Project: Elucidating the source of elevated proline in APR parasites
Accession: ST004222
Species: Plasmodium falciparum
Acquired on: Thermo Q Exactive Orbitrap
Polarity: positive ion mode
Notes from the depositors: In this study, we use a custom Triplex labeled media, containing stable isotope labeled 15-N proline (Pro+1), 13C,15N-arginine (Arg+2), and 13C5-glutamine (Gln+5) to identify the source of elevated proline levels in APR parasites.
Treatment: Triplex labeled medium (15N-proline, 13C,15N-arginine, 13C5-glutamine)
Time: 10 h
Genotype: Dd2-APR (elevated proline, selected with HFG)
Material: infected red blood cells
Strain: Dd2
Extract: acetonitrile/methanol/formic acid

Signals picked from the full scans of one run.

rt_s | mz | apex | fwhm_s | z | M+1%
561 | 102.092 | 1.7e5 | 5 | - | -
561 | 117.087 | 5.9e5 | 2 | - | -
562 | 417.199 | 5.1e5 | 6 | - | -
562 | 112.051 | 2.6e5 | 5 | - | -
562 | 103.123 | 6.1e5 | 5 | 1 | 7
563 | 308.065 | 1.9e5 | 5 | - | -
564 | 189.135 | 4.1e5 | 4 | - | -
564 | 90.111 | 3.3e5 | 5 | - | -
565 | 182.986 | 9.1e5 | 1 | - | -
565 | 141.959 | 6.3e5 | 1 | - | -
565 | 159.970 | 2.7e5 | 1 | - | -
565 | 138.996 | 2.5e5 | 1 | - | -
565 | 84.081 | 7.2e5 | 1 | - | -
565 | 107.070 | 2.0e5 | 90 | - | -
565 | 73.084 | 8.3e5 | 3 | - | -
565 | 90.104 | 5.8e5 | 6 | - | -
565 | 335.064 | 3.5e5 | 14 | 1 | 15
565 | 219.142 | 2.2e5 | 3 | - | -
565 | 73.078 | 8.1e5 | 4 | 1 | 5
565 | 255.146 | 5.1e5 | 3 | 1 | 14
565 | 110.072 | 4.9e5 | 5 | - | -
565 | 129.102 | 4.1e5 | 4 | - | -
565 | 191.139 | 2.7e5 | 3 | - | -
566 | 84.081 | 7.7e5 | 3 | - | -
566 | 291.155 | 6.5e5 | 5 | 1 | 13
566 | 231.066 | 1.8e5 | 4 | - | -
566 | 347.122 | 7.5e5 | 4 | - | -
566 | 191.077 | 7.2e5 | 5 | 1 | 7
566 | 169.095 | 4.8e5 | 4 | - | -
566 | 273.145 | 2.7e5 | 5 | 1 | 19
566 | 353.130 | 2.4e5 | 7 | 1 | 17
567 | 84.081 | 6.3e5 | 1 | - | -
567 | 118.065 | 1.1e6 | 11 | - | -
567 | 141.959 | 3.3e5 | 1 | - | -
567 | 159.970 | 1.9e5 | 1 | - | -
568 | 246.182 | 2.4e5 | 4 | 1 | 14
569 | 235.081 | 1.7e5 | 4 | - | -
570 | 107.070 | 1.8e5 | 3 | - | -
572 | 118.066 | 1.1e6 | 2 | - | -
572 | 118.087 | 2.5e5 | 2 | - | -
574 | 107.070 | 2.0e5 | 37 | - | -
574 | 89.107 | 1.2e6 | 3 | - | -
575 | 298.152 | 4.1e5 | 4 | - | -
575 | 144.102 | 8.3e5 | 5 | 1 | 8
576 | 268.164 | 3.0e5 | 4 | - | -
576 | 246.182 | 1.2e6 | 4 | 1 | 14
578 | 302.135 | 2.6e5 | 5 | - | -
578 | 566.331 | 1.8e5 | 5 | 1 | 32
578 | 285.145 | 3.8e5 | 5 | 1 | 18
579 | 234.145 | 5.2e5 | 5 | - | -
580 | 118.066 | 1.1e6 | 2 | - | -
583 | 72.081 | 1.2e6 | 5 | - | -
583 | 118.065 | 1.1e6 | 4 | - | -
584 | 161.129 | 2.5e5 | 4 | - | -
584 | 408.132 | 2.9e5 | 15 | - | -
585 | 355.173 | 1.8e5 | 4 | - | -
586 | 118.066 | 1.1e6 | 1 | - | -
586 | 157.134 | 2.3e5 | 5 | 1 | 11
587 | 174.161 | 1.3e6 | 8 | 1 | 9
587 | 156.150 | 2.0e5 | 4 | - | -
587 | 141.959 | 1.3e6 | 2 | - | -
587 | 118.066 | 1.1e6 | 1 | - | -
587 | 159.970 | 7.3e5 | 2 | - | -
587 | 138.996 | 5.7e5 | 2 | - | -
587 | 113.964 | 4.0e5 | 2 | - | -
587 | 121.966 | 3.0e5 | 2 | - | -
587 | 103.956 | 2.0e5 | 2 | - | -
587 | 154.991 | 1.9e5 | 2 | - | -
587 | 110.020 | 1.7e5 | 1 | - | -
587 | 171.150 | 6.6e5 | 17 | - | -
587 | 262.140 | 1.9e5 | 6 | - | -
588 | 376.256 | 5.4e5 | 5 | - | -
588 | 319.073 | 4.6e5 | 18 | - | -
588 | 219.134 | 6.7e5 | 4 | - | -
589 | 241.116 | 1.9e5 | 4 | - | -
592 | 228.196 | 1.7e5 | 69 | - | -
593 | 171.150 | 1.2e6 | 7 | 1 | 10
593 | 242.158 | 2.5e5 | 37 | 1 | 12
594 | 275.208 | 6.7e5 | 4 | 1 | 13
594 | 200.176 | 2.8e5 | 5 | - | -
595 | 246.182 | 2.0e5 | 5 | 1 | 16
595 | 118.065 | 1.1e6 | 9 | - | -
595 | 244.112 | 2.5e5 | 5 | 1 | 11
597 | 286.106 | 2.7e5 | 5 | - | -
598 | 324.214 | 1.3e6 | 9 | - | -
598 | 223.635 | 8.2e5 | 4 | 2 | 20
598 | 446.262 | 3.5e5 | 4 | 1 | 25
599 | 325.217 | 1.8e5 | 9 | 1 | 20
599 | 132.102 | 2.0e5 | 7 | - | -
601 | 272.172 | 1.8e5 | 5 | 1 | 11
601 | 118.065 | 1.2e6 | 5 | - | -
602 | 124.087 | 4.8e5 | 72 | - | -
602 | 345.250 | 3.0e5 | 4 | 1 | 16
603 | 161.129 | 3.2e5 | 5 | - | -
604 | 257.198 | 4.5e5 | 7 | 1 | 14
604 | 144.102 | 2.4e5 | 5 | - | -
606 | 167.013 | 6.9e5 | 92 | - | -
606 | 142.948 | 4.9e5 | 43 | - | -
606 | 72.081 | 2.1e5 | 2 | - | -
606 | 146.166 | 2.4e5 | 36 | - | -
608 | 132.102 | 2.1e5 | 14 | - | -
611 | 244.166 | 1.0e6 | 4 | 1 | 14
611 | 162.113 | 6.7e5 | 5 | 1 | 8
611 | 146.166 | 3.9e5 | 10 | - | -
612 | 399.145 | 1.1e6 | 6 | 1 | 17
613 | 156.150 | 4.0e5 | 4 | 1 | 9
615 | 118.065 | 1.2e6 | 28 | - | -
616 | 250.178 | 3.1e5 | 40 | - | -
616 | 188.116 | 9.1e5 | 5 | 2 | 21
616 | 375.225 | 4.5e5 | 4 | 1 | 17
619 | 175.145 | 1.2e6 | 4 | - | -
619 | 113.108 | 5.0e5 | 6 | - | -
619 | 142.948 | 5.1e5 | 15 | - | -
620 | 252.135 | 5.2e5 | 5 | 1 | 12
621 | 113.108 | 2.9e5 | 2 | - | -
621 | 220.106 | 9.9e5 | 5 | 1 | 10
621 | 351.207 | 3.8e5 | 4 | 1 | 16
621 | 236.080 | 2.2e5 | 5 | 1 | 12
622 | 154.134 | 9.1e5 | 5 | 1 | 10
622 | 101.079 | 6.7e5 | 1 | 1 | 4
622 | 146.165 | 4.1e5 | 6 | - | -
623 | 164.930 | 6.3e5 | 44 | - | -
624 | 84.960 | 2.8e5 | 2 | - | -
624 | 278.208 | 3.1e5 | 6 | - | -
626 | 132.102 | 2.2e5 | 18 | - | -
627 | 262.907 | 1.8e5 | 44 | - | -
628 | 248.197 | 1.9e5 | 4 | 1 | 14
629 | 280.093 | 1.2e6 | 3 | 1 | 10
629 | 104.107 | 5.8e5 | 4 | 1 | 7
629 | 234.182 | 4.1e5 | 2 | 1 | 12
629 | 284.172 | 1.8e5 | 3 | 1 | 14
629 | 162.160 | 2.5e5 | 2 | - | -
630 | 107.070 | 2.1e5 | 26 | - | -
630 | 233.198 | 2.0e5 | 4 | - | -
630 | 88.076 | 2.8e5 | 10 | - | -
631 | 146.121 | 4.3e5 | 1 | - | -
631 | 146.144 | 2.3e5 | 2 | - | -
632 | 159.031 | 3.6e5 | 198 | - | -
632 | 226.952 | 1.8e5 | 4 | - | -
632 | 210.059 | 1.7e5 | 153 | - | -
633 | 118.065 | 1.4e6 | 9 | - | -
633 | 146.157 | 5.9e5 | 1 | - | -
633 | 129.176 | 5.0e5 | 3 | - | -
633 | 84.081 | 6.6e5 | 2 | - | -
633 | 129.154 | 3.2e5 | 1 | - | -
633 | 113.116 | 1.2e6 | 1 | - | -
633 | 195.158 | 1.7e5 | 140 | - | -
634 | 83.060 | 2.1e5 | 93 | - | -
634 | 75.092 | 1.2e6 | 8 | - | -
634 | 214.171 | 1.7e5 | 10 | - | -
634 | 84.081 | 8.7e5 | 3 | - | -
634 | 248.091 | 3.3e5 | 4 | - | -
634 | 230.118 | 8.2e5 | 7 | - | -
634 | 145.311 | 2.3e5 | 6 | - | -
634 | 131.146 | 1.7e5 | 5 | - | -
635 | 77.038 | 4.3e5 | 71 | - | -
635 | 298.106 | 3.8e5 | 7 | - | -
636 | 146.215 | 4.8e5 | 1 | - | -
637 | 129.178 | 4.6e5 | 3 | - | -
637 | 195.158 | 1.8e5 | 4 | - | -
638 | 369.212 | 1.7e5 | 3 | - | -
639 | 77.038 | 4.0e5 | 1 | - | -
639 | 119.069 | 1.8e5 | 5 | - | -
639 | 347.230 | 8.0e5 | 5 | - | -
639 | 129.134 | 2.1e5 | 6 | - | -
640 | 77.038 | 4.4e5 | 2 | - | -
640 | 203.187 | 4.1e5 | 4 | - | -
640 | 146.119 | 1.3e6 | 1 | - | -
640 | 288.922 | 2.5e5 | 51 | - | -
641 | 146.213 | 8.5e5 | 1 | - | -
641 | 118.065 | 1.3e6 | 3 | - | -
643 | 146.172 | 9.7e5 | 10 | - | -
644 | 146.213 | 1.0e6 | 1 | - | -
645 | 118.065 | 1.2e6 | 3 | - | -
645 | 146.146 | 7.9e5 | 2 | - | -
645 | 77.038 | 4.6e5 | 1 | - | -
646 | 84.081 | 3.2e5 | 2 | - | -
647 | 146.148 | 6.2e5 | 4 | - | -
647 | 125.987 | 1.2e6 | 95 | - | -
647 | 146.212 | 9.3e5 | 3 | - | -
647 | 146.146 | 7.2e5 | 1 | - | -
647 | 146.160 | 5.4e5 | 5 | - | -
647 | 239.149 | 2.3e5 | 198 | - | -
648 | 146.146 | 5.7e5 | 1 | - | -
650 | 146.146 | 5.1e5 | 2 | - | -
650 | 77.038 | 4.3e5 | 6 | - | -
650 | 146.148 | 5.0e5 | 2 | - | -
651 | 146.185 | 5.2e5 | 4 | 1 | 7
651 | 146.212 | 7.0e5 | 10 | - | -
651 | 146.160 | 5.5e5 | 6 | - | -
652 | 146.149 | 1.8e5 | 1 | - | -
652 | 107.070 | 2.2e5 | 78 | - | -
652 | 214.173 | 1.7e5 | 1 | - | -
652 | 118.065 | 1.2e6 | 5 | - | -
653 | 75.092 | 2.6e5 | 20 | - | -
654 | 118.065 | 1.1e6 | 2 | - | -
654 | 146.147 | 5.0e5 | 4 | - | -
654 | 146.182 | 2.5e5 | 2 | - | -
654 | 146.186 | 3.4e5 | 1 | - | -
655 | 118.065 | 1.2e6 | 4 | - | -
